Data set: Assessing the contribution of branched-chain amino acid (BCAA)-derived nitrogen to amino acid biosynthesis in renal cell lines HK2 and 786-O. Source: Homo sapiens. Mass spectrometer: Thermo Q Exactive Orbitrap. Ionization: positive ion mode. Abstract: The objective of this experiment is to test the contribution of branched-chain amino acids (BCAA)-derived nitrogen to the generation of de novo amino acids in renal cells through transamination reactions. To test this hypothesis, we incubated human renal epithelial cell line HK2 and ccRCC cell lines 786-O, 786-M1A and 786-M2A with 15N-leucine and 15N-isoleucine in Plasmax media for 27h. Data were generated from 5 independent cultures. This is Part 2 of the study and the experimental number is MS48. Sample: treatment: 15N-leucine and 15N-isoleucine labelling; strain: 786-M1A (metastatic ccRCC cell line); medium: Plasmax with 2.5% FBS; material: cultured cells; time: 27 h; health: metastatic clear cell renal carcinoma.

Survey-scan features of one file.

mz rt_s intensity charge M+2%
274.909 233 1.2e5 - -
159.027 233 1.2e5 - -
179.048 233 1.1e5 - -
146.165 234 9.1e4 - -
219.097 235 1.6e5 - -
219.085 235 1.0e5 - -
259.078 237 1.8e5 - -
217.117 237 1.4e5 - -
148.096 237 1.4e5 - -
187.107 238 2.3e5 - -
316.187 238 9.7e4 - -
430.070 238 8.9e4 - -
309.202 239 3.8e5 1 -
350.986 240 1.5e5 - -
87.093 242 1.0e6 - -
112.050 242 7.9e5 1 -
133.104 242 3.9e5 - -
102.066 242 2.9e5 - -
121.072 242 1.8e5 - -
348.989 242 1.2e5 - -
85.027 242 8.9e4 - -
432.067 242 8.7e4 - -
405.198 243 2.6e5 - -
204.108 243 1.3e5 - -
205.119 243 1.1e5 - -
162.075 245 1.1e6 - -
98.984 246 5.5e5 - -
250.079 246 2.5e5 - -
106.086 246 1.6e5 - -
88.075 248 6.7e5 - -
216.066 248 5.8e5 - -
222.169 248 2.1e5 - -
133.093 248 2.0e5 - -
283.026 248 1.0e5 - -
132.097 248 9.6e4 - -
156.101 248 8.8e4 - -
323.018 248 8.8e4 - -
173.128 250 4.5e5 - -
189.086 250 2.5e5 - -
217.055 250 2.4e5 - -
